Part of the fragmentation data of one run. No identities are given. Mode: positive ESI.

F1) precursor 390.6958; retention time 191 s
(171.111,100)
(143.116,42)
(344.182,33)
(227.101,21)
(267.101,20)
(228.104,18)
(366.163,16)
(229.115,13)
(193.095,13)
(149.026,10)
(218.158,9)
(144.112,8)
(338.137,8)
(269.108,7)
(86.099,7)
(345.174,7)
(254.190,7)
(338.184,7)
(188.067,6)
(247.126,6)
(310.112,6)
(116.070,6)
(199.112,6)
(367.182,6)
(382.109,6)
(386.184,6)
(202.143,6)
(217.116,6)
(311.164,6)
(172.113,6)
(377.170,5)
(172.058,5)
(296.101,5)
(185.173,5)
(226.124,5)
(382.163,5)

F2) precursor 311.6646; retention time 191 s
(116.069,100)
(263.138,64)
(245.126,50)
(217.134,35)
(235.146,18)
(187.113,13)
(236.148,11)
(246.149,11)
(118.076,10)
(225.140,8)
(157.093,8)
(247.088,8)
(125.136,8)
(136.056,7)
(218.149,7)
(233.122,7)
(264.143,6)
(265.151,6)
(223.039,4)

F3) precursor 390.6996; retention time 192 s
(171.112,100)
(143.118,24)
(344.176,20)
(199.113,13)
(329.180,12)
(356.160,12)
(213.125,9)
(172.124,8)
(326.185,8)
(253.145,8)
(390.700,7)
(166.084,7)
(106.003,7)
(267.096,7)
(173.120,7)
(366.163,6)
(172.088,6)
(245.117,6)
(295.086,6)
(297.172,6)
(181.133,6)
(254.152,6)
(328.173,5)
(224.042,5)
(287.126,5)
(114.137,5)
(320.860,5)
(156.104,5)
(185.062,5)
(172.153,5)
(218.119,5)
(266.148,5)
(285.130,5)
(310.150,5)
(116.067,5)
(200.128,5)

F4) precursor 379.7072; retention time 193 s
(118.086,100)
(171.115,73)
(245.132,57)
(344.184,53)
(229.114,51)
(217.130,48)
(227.099,46)
(143.118,35)
(247.126,32)
(194.127,24)
(218.134,24)
(85.043,23)
(102.053,20)
(265.113,20)
(257.148,19)
(183.107,18)
(326.149,18)
(361.872,18)
(245.104,18)
(152.083,16)
(269.159,16)
(119.086,15)
(169.120,15)
(345.187,15)
(213.159,14)
(340.236,14)
(169.094,13)
(356.197,12)
(274.161,12)
(316.160,12)
(229.157,11)
(199.097,11)
(249.066,11)
(263.146,11)
(268.178,11)
(346.196,11)

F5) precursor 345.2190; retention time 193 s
(229.153,100)
(251.151,70)
(223.155,41)
(110.070,38)
(116.068,15)
(252.152,14)
(230.154,12)
(280.169,8)
(178.129,6)
(224.155,6)
(234.123,5)
(183.142,4)
(329.198,4)
(172.106,4)
(324.230,3)
(138.064,3)
(330.185,3)
(319.218,3)
(139.064,3)
(86.087,3)
(293.083,3)
(228.172,3)

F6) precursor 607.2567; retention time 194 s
(607.253,100)
(326.207,10)
(229.152,10)
(211.141,10)
(604.358,9)
(344.151,8)
(403.157,8)
(245.112,7)
(283.110,7)
(467.201,7)
(505.280,6)
(417.195,6)
(183.158,6)
(302.152,6)
(316.134,6)
(326.176,6)
(492.203,6)
(491.201,5)
(148.058,5)
(489.202,5)
(593.301,5)
(505.238,5)
(360.215,5)
(377.234,5)
(458.265,5)
(271.138,5)
(346.174,5)
(395.676,5)
(212.146,4)
(230.071,4)
(205.129,4)
(331.170,4)
(360.168,4)
(166.050,4)
(189.077,4)
(198.067,4)

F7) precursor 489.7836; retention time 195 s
(326.204,100)
(229.152,67)
(226.117,34)
(173.126,26)
(230.161,26)
(340.159,22)
(453.242,17)
(327.207,17)
(201.122,12)
(341.159,11)
(198.118,9)
(408.215,8)
(183.108,8)
(211.141,8)
(201.093,5)
(101.069,5)
(437.211,5)
(175.132,5)
(312.166,5)
(245.130,5)
(226.075,5)
(424.331,5)
(390.692,5)
(223.112,4)
(454.251,4)
(86.097,4)
(213.122,4)
(308.168,4)
(116.069,4)
(188.092,4)
(282.121,4)
(323.174,4)
(181.057,4)
(326.124,4)
(315.159,4)
(184.151,4)

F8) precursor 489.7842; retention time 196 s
(326.208,100)
(229.155,49)
(340.163,34)
(226.117,25)
(327.212,24)
(173.128,21)
(453.242,14)
(341.171,11)
(323.139,9)
(203.105,9)
(454.257,8)
(311.166,7)
(454.223,7)
(230.158,6)
(437.219,6)
(201.118,6)
(295.140,6)
(357.204,5)
(243.110,5)
(394.238,5)
(325.188,5)
(115.090,5)
(327.160,4)
(351.681,4)
(339.170,4)
(377.231,4)
(340.126,4)
(171.148,4)
(203.075,4)
(308.157,4)
(198.129,4)
(231.158,4)
(244.163,4)
(376.186,4)
(130.089,4)
(116.072,3)

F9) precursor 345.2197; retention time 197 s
(251.151,100)
(110.070,69)
(229.154,60)
(223.156,33)
(239.139,15)
(224.158,13)
(279.078,13)
(322.128,13)
(178.139,12)
(233.136,12)
(183.149,12)
(334.227,11)
(184.043,11)
(231.040,10)
(252.152,9)
(327.182,9)
(299.231,8)
(157.114,8)
(111.048,7)
(279.137,7)
(327.066,4)
(184.142,4)

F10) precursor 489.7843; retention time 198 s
(326.207,100)
(229.154,65)
(116.071,24)
(173.128,23)
(453.248,19)
(226.120,16)
(327.212,15)
(327.189,14)
(340.158,14)
(437.214,12)
(183.149,10)
(330.230,10)
(171.145,10)
(227.100,9)
(443.234,9)
(243.115,8)
(312.165,8)
(229.094,8)
(316.178,8)
(199.134,7)
(278.114,7)
(461.775,7)
(339.218,7)
(305.121,7)
(398.218,7)
(296.061,7)
(185.092,6)
(198.122,6)
(283.100,6)
(439.291,6)
(230.150,6)
(323.073,6)
(325.179,6)
(235.143,6)
(240.005,6)
(387.704,6)

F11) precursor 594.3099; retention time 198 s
(317.142,100)
(263.135,39)
(318.139,37)
(235.148,29)
(346.146,25)
(337.223,25)
(252.135,25)
(212.099,24)
(319.168,20)
(229.154,20)
(268.162,19)
(217.129,19)
(301.121,17)
(364.125,16)
(479.269,16)
(507.253,16)
(126.094,16)
(300.132,16)
(194.091,15)
(253.132,15)
(342.176,15)
(474.302,15)
(591.216,14)
(204.072,14)
(278.144,14)
(374.150,14)
(226.059,13)
(298.197,13)
(302.134,13)
(484.294,13)
(243.132,13)
(184.093,13)
(249.167,13)
(363.173,13)
(431.124,13)
(480.265,13)

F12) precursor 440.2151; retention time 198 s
(244.091,100)
(116.073,50)
(97.029,35)
(117.074,35)
(341.236,34)
(301.130,32)
(359.231,29)
(137.073,28)
(421.134,27)
(133.056,26)
(373.147,25)
(208.113,24)
(231.112,24)
(173.078,23)
(178.095,21)
(376.168,21)
(187.097,20)
(348.194,20)
(132.099,20)
(357.219,20)
(213.086,19)
(229.162,19)
(362.191,19)
(375.160,19)
(198.065,18)
(339.245,17)
(261.105,15)
(285.187,15)
(276.140,14)
(415.226,14)
(341.150,14)
(357.121,13)
(233.130,13)
(326.200,13)
(183.138,10)
(389.217,9)

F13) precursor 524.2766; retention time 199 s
(199.142,100)
(171.148,84)
(425.209,69)
(425.712,44)
(245.111,32)
(508.233,27)
(480.258,17)
(426.208,13)
(172.154,12)
(524.278,11)
(200.146,11)
(120.081,9)
(195.109,9)
(395.157,8)
(282.142,7)
(449.246,7)
(379.206,7)
(199.100,6)
(476.248,6)
(429.194,6)
(376.678,6)
(246.118,6)
(342.188,6)
(296.191,6)
(267.092,5)
(217.132,5)
(486.259,5)
(509.230,5)
(407.218,5)
(494.262,5)
(214.122,5)
(266.105,5)
(462.229,4)
(97.027,4)
(193.114,4)
(426.708,4)

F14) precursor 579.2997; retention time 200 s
(229.155,100)
(230.114,24)
(230.158,19)
(440.246,18)
(231.161,15)
(183.149,14)
(245.126,12)
(212.102,11)
(167.086,9)
(534.216,8)
(419.149,8)
(207.110,8)
(182.102,7)
(301.072,7)
(287.143,6)
(288.117,6)
(360.192,6)
(535.214,6)
(419.192,6)
(308.067,6)
(395.253,6)
(235.144,6)
(309.138,6)
(224.062,6)
(242.150,6)
(307.072,6)
(228.135,6)
(349.674,6)
(227.132,5)
(190.081,5)
(141.102,5)
(159.094,5)
(263.099,5)
(401.174,5)
(264.140,5)
(373.123,5)

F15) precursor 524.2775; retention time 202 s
(229.153,100)
(199.142,47)
(425.211,35)
(171.149,23)
(425.706,17)
(116.071,11)
(217.130,10)
(336.205,9)
(171.123,9)
(486.280,9)
(339.232,9)
(245.120,8)
(169.130,8)
(200.146,8)
(239.153,7)
(230.160,7)
(426.218,7)
(508.236,7)
(441.764,7)
(426.268,6)
(430.264,6)
(169.108,6)
(449.252,6)
(439.270,6)
(367.241,5)
(350.206,5)
(155.082,5)
(229.241,5)
(334.199,5)
(389.186,5)
(254.149,5)
(226.163,5)
(393.225,5)

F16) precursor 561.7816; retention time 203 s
(263.137,100)
(235.145,60)
(230.113,47)
(527.288,36)
(431.216,25)
(236.147,21)
(217.132,19)
(136.077,18)
(359.195,17)
(245.128,16)
(430.710,14)
(405.216,14)
(264.143,13)
(252.120,11)
(429.203,11)
(416.230,11)
(382.191,11)
(336.165,10)
(265.145,10)
(337.093,10)
(462.225,10)
(252.094,10)
(230.944,10)
(558.236,9)
(415.208,9)
(456.218,8)
(506.272,8)
(244.116,8)
(439.228,8)
(439.157,8)
(507.260,8)
(213.158,7)
(231.126,7)
(528.298,7)
(199.096,7)
(509.234,7)

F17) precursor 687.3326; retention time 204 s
(229.154,100)
(685.368,73)
(440.244,34)
(440.213,18)
(268.167,18)
(601.265,15)
(472.196,15)
(213.139,14)
(120.087,13)
(167.076,13)
(242.148,13)
(658.870,13)
(678.830,13)
(168.085,12)
(145.091,12)
(684.370,12)
(265.123,12)
(284.128,12)
(639.244,12)
(149.099,11)
(233.125,11)
(293.159,11)
(368.173,11)
(184.142,11)
(526.224,11)
(213.101,11)
(246.130,11)
(428.212,11)
(450.231,11)
(247.117,10)
(341.184,10)
(441.251,10)
(230.109,10)
(385.199,10)
(277.176,10)
(339.205,10)

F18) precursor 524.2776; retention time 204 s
(229.151,100)
(199.144,35)
(171.142,25)
(169.110,22)
(197.132,17)
(230.152,16)
(235.114,15)
(299.184,14)
(495.288,14)
(181.061,13)
(409.244,13)
(308.194,13)
(263.132,12)
(389.179,12)
(336.199,12)
(442.784,12)
(342.177,11)
(387.239,11)
(203.113,11)
(342.241,10)
(449.187,10)
(509.219,10)
(143.119,10)
(345.188,10)
(428.216,10)
(435.765,10)
(519.212,10)
(119.045,10)
(310.161,10)
(228.144,10)
(247.111,10)
(370.134,10)
(376.696,10)
(266.128,9)
(438.252,9)
(150.970,9)

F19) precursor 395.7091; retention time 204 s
(229.152,100)
(261.125,73)
(217.128,67)
(245.131,66)
(286.178,56)
(234.126,51)
(232.162,49)
(136.072,47)
(223.160,47)
(118.083,44)
(290.164,44)
(155.082,38)
(326.169,34)
(252.134,33)
(303.164,32)
(363.193,32)
(257.127,29)
(239.145,28)
(197.130,28)
(262.126,25)
(183.146,25)
(245.164,25)
(127.094,25)
(233.120,24)
(86.091,23)
(318.140,23)
(337.098,23)
(390.184,22)
(393.285,22)
(258.090,22)
(385.225,21)
(116.067,21)
(273.124,21)
(253.134,20)
(355.188,20)
(342.136,19)

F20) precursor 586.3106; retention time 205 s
(301.142,100)
(245.133,63)
(337.218,62)
(217.137,44)
(284.126,39)
(263.140,37)
(212.097,32)
(230.116,31)
(268.164,28)
(273.133,28)
(365.228,26)
(141.137,25)
(265.138,25)
(183.148,24)
(226.165,23)
(581.339,23)
(136.074,23)
(257.148,21)
(167.074,21)
(233.116,20)
(240.180,20)
(360.192,20)
(199.101,20)
(390.196,20)
(191.090,20)
(247.928,20)
(366.220,20)
(170.049,19)
(548.355,19)
(448.093,19)
(223.162,18)
(427.177,18)
(319.858,17)
(448.268,17)
(205.082,17)
(323.010,17)

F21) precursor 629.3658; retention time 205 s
(629.362,100)
(229.149,34)
(229.166,33)
(328.227,25)
(183.150,21)
(217.131,21)
(601.302,20)
(263.178,19)
(522.056,18)
(155.078,17)
(323.096,16)
(383.168,16)
(338.085,16)
(341.149,15)
(147.065,14)
(330.222,14)
(284.062,14)
(370.219,14)
(376.205,13)
(441.206,12)
(389.139,12)
(311.015,10)
(318.182,10)
(213.162,10)
(391.132,10)
(448.233,10)
(529.319,10)
(346.050,10)
(546.287,10)
(618.326,10)
(259.126,9)
(261.907,9)
(428.183,8)
(605.274,8)
(525.211,8)
(583.308,8)

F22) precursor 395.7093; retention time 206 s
(229.155,100)
(245.124,76)
(261.119,52)
(286.151,45)
(370.141,43)
(217.129,41)
(127.079,40)
(155.075,39)
(173.022,35)
(141.132,33)
(323.224,32)
(218.119,31)
(257.138,31)
(230.168,30)
(330.664,30)
(120.076,29)
(270.168,29)
(383.232,29)
(337.228,28)
(178.133,27)
(233.126,27)
(356.151,27)
(186.094,26)
(335.103,25)
(148.046,25)
(274.148,23)
(273.101,23)
(393.295,22)
(234.131,21)
(230.107,21)
(326.173,21)
(331.181,21)
(227.081,20)
(275.924,20)
(364.245,19)
(253.161,17)

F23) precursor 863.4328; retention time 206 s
(863.438,100)
(227.103,68)
(316.170,26)
(548.273,22)
(228.104,22)
(169.098,21)
(326.173,21)
(473.245,20)
(641.315,19)
(374.170,16)
(223.105,16)
(237.112,14)
(549.276,13)
(316.900,12)
(322.207,12)
(247.133,11)
(299.159,11)
(365.219,11)
(542.252,11)
(544.221,11)
(327.170,11)
(479.254,11)
(277.051,10)
(155.084,10)
(315.175,10)
(116.069,10)
(395.217,9)
(312.119,9)
(474.242,9)
(501.160,9)
(649.326,9)
(455.040,8)
(510.123,8)
(695.353,8)
(853.379,8)
(199.103,8)

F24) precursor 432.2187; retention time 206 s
(120.081,100)
(227.099,75)
(223.105,67)
(245.128,30)
(243.141,25)
(121.085,24)
(141.100,23)
(169.093,23)
(219.133,22)
(244.118,22)
(183.085,21)
(280.137,21)
(326.231,20)
(217.129,20)
(126.047,19)
(326.159,19)
(213.063,18)
(316.161,17)
(167.084,16)
(229.108,14)
(213.159,14)
(218.130,13)
(299.158,12)
(240.007,11)
(107.053,10)
(374.176,10)
(277.044,9)
(134.029,9)
(343.194,9)
(389.041,7)
(397.983,5)
(280.949,4)

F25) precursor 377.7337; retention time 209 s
(229.155,100)
(230.161,34)
(223.142,31)
(266.162,30)
(265.169,29)
(263.143,28)
(213.156,28)
(194.163,24)
(195.149,24)
(282.190,24)
(353.176,24)
(343.222,23)
(218.140,23)
(254.189,22)
(327.166,22)
(361.203,21)
(339.198,21)
(313.182,19)
(342.224,19)
(180.071,18)
(225.161,17)
(283.200,17)
(116.070,16)
(357.208,16)
(183.150,16)
(231.159,16)
(268.193,15)
(367.291,14)
(313.119,12)
(333.136,12)
(290.093,11)
(369.197,11)
(362.205,9)
(370.213,9)

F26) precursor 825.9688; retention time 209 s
(825.966,100)
(581.929,13)
(173.120,13)
(360.194,10)
(675.999,10)
(729.358,10)
(374.169,9)
(701.866,9)
(789.971,9)
(559.966,9)
(597.808,8)
(321.083,8)
(369.157,8)
(469.904,8)
(670.311,8)
(377.214,8)
(183.149,8)
(243.902,8)
(680.703,8)
(229.916,8)
(693.938,8)
(523.258,7)
(266.886,7)
(600.384,7)
(696.929,7)
(776.495,7)
(211.140,7)
(467.148,7)
(690.285,7)
(227.123,7)
(230.131,7)
(449.915,7)
(250.881,6)
(659.176,6)
(723.215,6)
(824.407,6)

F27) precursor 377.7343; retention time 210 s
(229.154,100)
(230.159,25)
(265.167,15)
(183.148,13)
(250.119,10)
(120.087,10)
(116.072,9)
(296.200,9)
(180.079,9)
(340.861,9)
(263.152,9)
(268.162,9)
(172.150,8)
(208.148,8)
(217.146,8)
(362.174,8)
(225.172,8)
(129.085,7)
(219.168,7)
(181.134,7)
(195.137,7)
(205.152,7)
(212.022,7)
(282.146,7)
(294.153,7)
(249.161,6)
(282.198,6)
(130.065,6)
(238.172,6)
(165.108,6)
(194.164,6)
(185.168,5)
(245.129,5)
(250.054,5)
(237.167,5)
(246.001,5)

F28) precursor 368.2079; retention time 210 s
(116.069,100)
(185.165,31)
(186.167,26)
(263.132,17)
(211.146,14)
(136.069,14)
(273.117,14)
(331.214,13)
(229.160,13)
(165.144,12)
(265.101,11)
(213.161,10)
(339.223,10)
(341.149,10)
(268.165,10)
(207.011,9)
(294.194,9)
(245.123,8)
(260.156,7)
(249.162,7)
(275.156,5)

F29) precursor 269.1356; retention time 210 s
(269.133,100)
(151.144,18)
(125.134,15)
(95.084,12)

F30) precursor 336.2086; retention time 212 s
(120.079,100)
(199.139,57)
(132.102,56)
(171.145,42)
(217.133,22)
(296.206,21)
(126.058,21)
(279.171,20)
(169.134,17)
(245.129,16)
(314.181,16)
(172.152,15)
(195.116,14)
(167.115,13)
(197.124,9)
(151.126,8)
(212.142,7)
(98.046,7)
(133.107,7)
(219.136,7)
(294.180,7)
(134.115,7)
(278.184,7)
(247.139,7)
(161.106,7)
(229.158,6)
(121.086,6)
(331.223,6)
(296.019,6)
(182.113,6)
(297.216,5)
(122.075,5)
(173.154,5)
(245.104,5)
(200.142,4)
(295.186,4)

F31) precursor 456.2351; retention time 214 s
(235.142,100)
(263.137,92)
(136.075,43)
(439.197,16)
(264.145,14)
(236.147,14)
(219.153,10)
(218.107,9)
(440.198,9)
(270.141,9)
(116.069,9)
(199.103,9)
(229.110,9)
(239.116,9)
(325.166,8)
(406.207,8)
(102.052,8)
(137.077,8)
(405.208,7)
(245.120,7)
(279.140,6)
(417.218,6)
(211.046,6)
(313.201,5)
(368.131,5)
(229.155,5)
(231.155,5)
(162.084,5)
(186.110,5)
(384.242,5)
(370.125,5)
(387.129,5)
(249.080,5)
(217.138,5)
(421.191,5)
(247.149,5)

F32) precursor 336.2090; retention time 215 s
(120.080,100)
(199.143,96)
(217.136,67)
(171.147,64)
(132.102,47)
(86.097,42)
(245.128,39)
(296.193,37)
(182.117,22)
(133.103,22)
(319.146,20)
(202.106,17)
(277.219,17)
(200.146,14)
(294.186,14)
(196.110,13)
(199.120,13)
(297.191,13)
(315.203,13)
(318.133,11)
(279.163,4)

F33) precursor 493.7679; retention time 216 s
(116.070,100)
(263.144,30)
(337.222,19)
(235.137,16)
(217.129,14)
(117.073,13)
(171.150,13)
(229.154,12)
(420.733,12)
(340.233,11)
(252.138,10)
(155.079,10)
(183.147,9)
(136.079,9)
(169.130,7)
(188.103,7)
(365.221,7)
(226.118,7)
(245.128,7)
(261.156,7)
(318.223,6)
(423.026,6)
(199.140,6)
(289.154,6)
(390.165,6)
(469.259,6)
(213.104,6)
(453.973,6)
(210.048,6)
(246.137,6)
(185.165,6)
(211.147,6)
(261.129,6)
(335.148,6)
(362.195,6)
(231.155,6)

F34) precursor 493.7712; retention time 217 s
(116.069,100)
(263.141,50)
(245.130,35)
(235.144,35)
(480.278,21)
(229.156,20)
(365.219,19)
(264.138,17)
(338.217,12)
(408.188,11)
(236.150,11)
(462.267,11)
(234.131,11)
(117.073,10)
(162.082,10)
(350.216,10)
(400.204,10)
(399.199,9)
(342.206,9)
(136.068,9)
(253.148,9)
(286.171,8)
(337.208,8)
(155.080,8)
(483.343,8)
(289.091,8)
(325.142,7)
(227.095,7)
(288.182,7)
(401.204,7)
(337.180,7)
(389.197,7)
(399.159,7)
(235.981,6)
(347.204,6)
(479.264,6)

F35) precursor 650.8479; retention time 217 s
(230.114,100)
(300.195,63)
(327.205,57)
(183.146,54)
(201.125,40)
(217.129,40)
(173.128,35)
(231.112,35)
(399.198,34)
(305.155,33)
(360.180,33)
(463.228,31)
(244.118,29)
(376.186,29)
(343.160,27)
(459.266,27)
(364.212,26)
(373.220,26)
(264.095,25)
(545.314,25)
(120.072,24)
(262.144,24)
(365.182,23)
(298.186,23)
(218.117,22)
(297.120,22)
(327.892,22)
(337.221,22)
(428.221,22)
(203.134,22)
(408.212,20)
(230.837,20)
(313.174,20)
(464.267,19)
(609.357,19)
(136.078,18)

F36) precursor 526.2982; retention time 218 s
(526.306,100)
(171.092,36)
(312.173,32)
(227.152,26)
(215.145,23)
(395.241,21)
(251.147,20)
(413.223,20)
(230.156,19)
(340.192,19)
(263.136,18)
(473.284,17)
(158.092,16)
(213.121,16)
(510.763,15)
(336.149,15)
(311.200,14)
(276.185,14)
(273.162,14)
(86.096,14)
(286.172,14)
(304.129,14)
(516.289,13)
(284.171,13)
(229.154,12)
(459.912,12)
(326.217,12)
(171.116,12)
(272.018,12)
(290.057,12)
(212.099,11)
(228.157,11)
(244.125,11)
(414.217,11)
(332.060,10)
(410.217,10)

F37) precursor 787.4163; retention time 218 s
(245.116,100)
(230.115,73)
(246.116,55)
(296.194,44)
(244.128,38)
(454.684,32)
(311.217,32)
(778.397,31)
(453.653,29)
(215.133,28)
(395.124,28)
(717.394,27)
(239.158,26)
(119.080,26)
(186.130,26)
(268.161,25)
(283.183,25)
(183.143,24)
(441.267,24)
(439.205,23)
(564.321,23)
(784.449,23)
(486.263,22)
(492.314,22)
(227.109,22)
(429.144,22)
(211.146,21)
(505.393,21)
(197.124,21)
(395.278,21)
(455.244,21)
(681.269,21)
(787.411,21)
(225.160,21)
(657.315,21)
(676.381,21)

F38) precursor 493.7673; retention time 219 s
(116.070,100)
(365.224,34)
(480.284,30)
(342.211,19)
(211.144,18)
(263.134,15)
(136.072,15)
(436.202,15)
(123.075,14)
(235.140,14)
(467.258,13)
(335.200,12)
(246.097,12)
(145.103,12)
(228.149,12)
(268.166,11)
(295.029,11)
(338.208,11)
(229.149,10)
(302.146,10)
(342.177,10)
(366.217,10)
(121.035,9)
(491.317,9)
(184.075,8)
(261.117,8)
(304.095,8)
(337.230,8)
(451.271,8)
(252.135,5)

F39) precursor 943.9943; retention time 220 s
(943.996,100)
(229.156,22)
(585.317,18)
(393.223,16)
(206.079,15)
(227.100,14)
(624.241,13)
(722.214,13)
(230.100,12)
(274.093,12)
(265.936,12)
(278.071,12)
(729.175,12)
(226.113,11)
(586.948,11)
(474.216,11)
(698.303,11)
(323.149,11)
(873.395,10)
(662.946,10)
(169.134,10)
(186.126,10)
(570.309,10)
(262.163,9)
(673.357,9)
(629.325,9)
(373.209,8)
(447.166,8)
(201.088,8)
(422.283,8)
(265.096,8)
(375.125,8)
(293.082,8)
(304.133,8)
(304.169,8)
(594.274,8)

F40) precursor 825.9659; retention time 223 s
(825.968,100)
(336.651,10)
(359.899,10)
(693.940,10)
(291.187,10)
(337.895,9)
(540.686,8)
(824.042,8)
(197.139,8)
(248.877,8)
(730.322,8)
(294.186,7)
(538.954,7)
(230.154,7)
(307.977,7)
(716.980,7)
(791.349,7)
(212.100,7)
(681.290,7)
(212.145,7)
(301.924,7)
(312.156,7)
(217.109,6)
(246.927,6)
(476.776,6)
(449.947,6)
(655.084,6)
(247.117,6)
(335.904,6)
(217.131,6)
(316.058,6)
(490.273,6)
(509.314,6)
(184.106,5)
(213.127,5)
(324.929,5)

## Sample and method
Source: Staphylococcus aureus
Instrument: maXis
Preparation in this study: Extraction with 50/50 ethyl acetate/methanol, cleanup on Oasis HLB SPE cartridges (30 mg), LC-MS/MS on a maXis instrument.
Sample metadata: extract: ethyl acetate/methanol 50/50, SPE Oasis HLB; clinical group: atopic dermatitis; material: bacterial isolate extract
Study: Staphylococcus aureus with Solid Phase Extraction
